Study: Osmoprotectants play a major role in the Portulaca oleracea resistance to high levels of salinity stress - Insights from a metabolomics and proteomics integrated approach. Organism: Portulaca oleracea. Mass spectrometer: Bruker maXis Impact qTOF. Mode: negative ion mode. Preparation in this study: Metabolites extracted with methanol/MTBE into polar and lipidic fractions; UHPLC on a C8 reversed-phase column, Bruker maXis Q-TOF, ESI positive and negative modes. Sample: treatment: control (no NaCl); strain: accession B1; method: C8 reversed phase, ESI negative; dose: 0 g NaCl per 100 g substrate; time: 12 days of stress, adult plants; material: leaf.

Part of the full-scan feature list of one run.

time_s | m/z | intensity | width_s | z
957 | 305.2 | 5.6e2 | 4 | -
957 | 114.9 | 7.2e2 | 3 | -
959 | 265.1 | 5.2e2 | 3 | -
959 | 397.2 | 1.0e3 | 13 | -
960 | 157.0 | 5.3e2 | 2 | -
961 | 103.0 | 6.0e2 | 4 | -
962 | 434.3 | 6.7e2 | 3 | -
966 | 294.2 | 1.1e3 | 20 | -
967 | 421.2 | 2.2e3 | 21 | -
969 | 321.1 | 4.3e3 | 130 | -
969 | 293.2 | 5.4e3 | 19 | -
970 | 361.2 | 6.6e2 | 6 | -
971 | 165.0 | 1.1e3 | 49 | -
973 | 434.3 | 6.3e2 | 7 | -
973 | 265.1 | 6.9e2 | 15 | -
974 | 103.0 | 6.2e2 | 5 | -
975 | 323.2 | 9.4e2 | 23 | -
977 | 367.3 | 7.7e2 | 4 | -
979 | 327.2 | 5.0e2 | 2 | -
979 | 339.2 | 7.3e3 | 7 | -
979 | 501.2 | 5.8e2 | 4 | -
980 | 113.0 | 7.4e3 | 83 | -
981 | 157.0 | 6.7e2 | 2 | -
984 | 379.2 | 8.9e2 | 21 | -
984 | 316.9 | 7.0e2 | 3 | -
985 | 181.0 | 1.1e3 | 65 | -
985 | 103.0 | 6.4e2 | 6 | -
986 | 393.2 | 1.9e3 | 9 | -
988 | 100.9 | 1.1e3 | 7 | -
989 | 103.0 | 7.6e2 | 4 | -
991 | 339.2 | 6.7e3 | 29 | -
991 | 393.2 | 2.8e3 | 17 | -
993 | 394.2 | 7.4e2 | 8 | -
996 | 265.1 | 6.8e2 | 7 | -
996 | 434.3 | 6.8e3 | 5 | -
998 | 117.9 | 8.0e2 | 9 | -
999 | 433.3 | 4.4e4 | 4 | -
999 | 394.2 | 5.0e2 | 2 | -
999 | 569.2 | 1.1e3 | 8 | -
999 | 293.2 | 6.2e2 | 4 | -
1000 | 121.0 | 9.5e2 | 38 | -
1000 | 100.9 | 6.8e2 | 5 | -
1000 | 517.2 | 1.4e3 | 10 | -
1001 | 501.2 | 8.1e3 | 10 | -
1002 | 433.3 | 6.7e4 | 4 | 1
1002 | 491.2 | 8.5e2 | 9 | -
1003 | 502.3 | 2.3e3 | 11 | -
1003 | 569.2 | 1.1e3 | 5 | -
1005 | 322.1 | 9.2e2 | 10 | -
1007 | 325.2 | 3.3e4 | 24 | 1
1007 | 117.9 | 6.7e2 | 4 | -
1009 | 121.0 | 6.7e2 | 3 | -
1009 | 409.1 | 6.2e2 | 1 | -
1011 | 84.0 | 1.5e3 | 42 | -
1011 | 265.1 | 1.2e3 | 11 | -
1012 | 297.2 | 2.0e3 | 55 | -
1013 | 117.9 | 8.3e2 | 4 | -
1014 | 393.2 | 4.5e3 | 17 | 1
1014 | 529.1 | 6.0e2 | 2 | -
1015 | 461.2 | 1.1e3 | 11 | -
1016 | 379.2 | 8.2e2 | 6 | -
1017 | 452.9 | 1.1e3 | 4 | -
1017 | 306.9 | 6.4e2 | 2 | -
1017 | 316.9 | 4.6e3 | 6 | -
1018 | 384.9 | 2.2e3 | 5 | -
1018 | 181.0 | 3.7e3 | 10 | -
1018 | 536.9 | 6.2e2 | 3 | -
1018 | 113.0 | 1.8e4 | 12 | -
1018 | 249.0 | 8.7e3 | 7 | -
1019 | 536.9 | 6.2e2 | 3 | -
1019 | 468.9 | 1.1e3 | 6 | -
1019 | 157.0 | 8.3e2 | 9 | -
1019 | 100.9 | 6.9e2 | 7 | -
1020 | 400.9 | 1.8e3 | 6 | -
1020 | 484.9 | 1.0e3 | 6 | -
1020 | 145.9 | 5.7e2 | 5 | -
1020 | 416.9 | 1.4e3 | 6 | -
1021 | 332.9 | 2.9e3 | 7 | -
1021 | 196.9 | 1.6e3 | 6 | -
1021 | 432.9 | 1.1e3 | 6 | -
1022 | 264.9 | 4.2e3 | 6 | -
1022 | 348.9 | 2.0e3 | 5 | -
1022 | 84.0 | 7.0e2 | 10 | -
1022 | 129.0 | 3.1e3 | 6 | -
1022 | 500.8 | 1.0e3 | 4 | -
1022 | 160.9 | 7.9e2 | 4 | -
1023 | 280.9 | 1.5e3 | 5 | -
1023 | 103.0 | 1.3e3 | 12 | -
1023 | 364.9 | 1.0e3 | 4 | -
1025 | 409.1 | 1.4e3 | 7 | -
1025 | 394.2 | 9.6e2 | 3 | -
1025 | 277.1 | 9.2e2 | 2 | -
1025 | 407.2 | 8.1e2 | 2 | -
1025 | 325.2 | 3.3e4 | 3 | 1
1025 | 130.0 | 1.5e3 | 11 | -
1025 | 333.1 | 1.4e3 | 2 | -
1025 | 340.2 | 9.0e2 | 4 | -
1025 | 379.2 | 8.9e2 | 3 | -
1025 | 265.1 | 1.3e4 | 2 | 1
1025 | 311.2 | 5.2e3 | 2 | 1
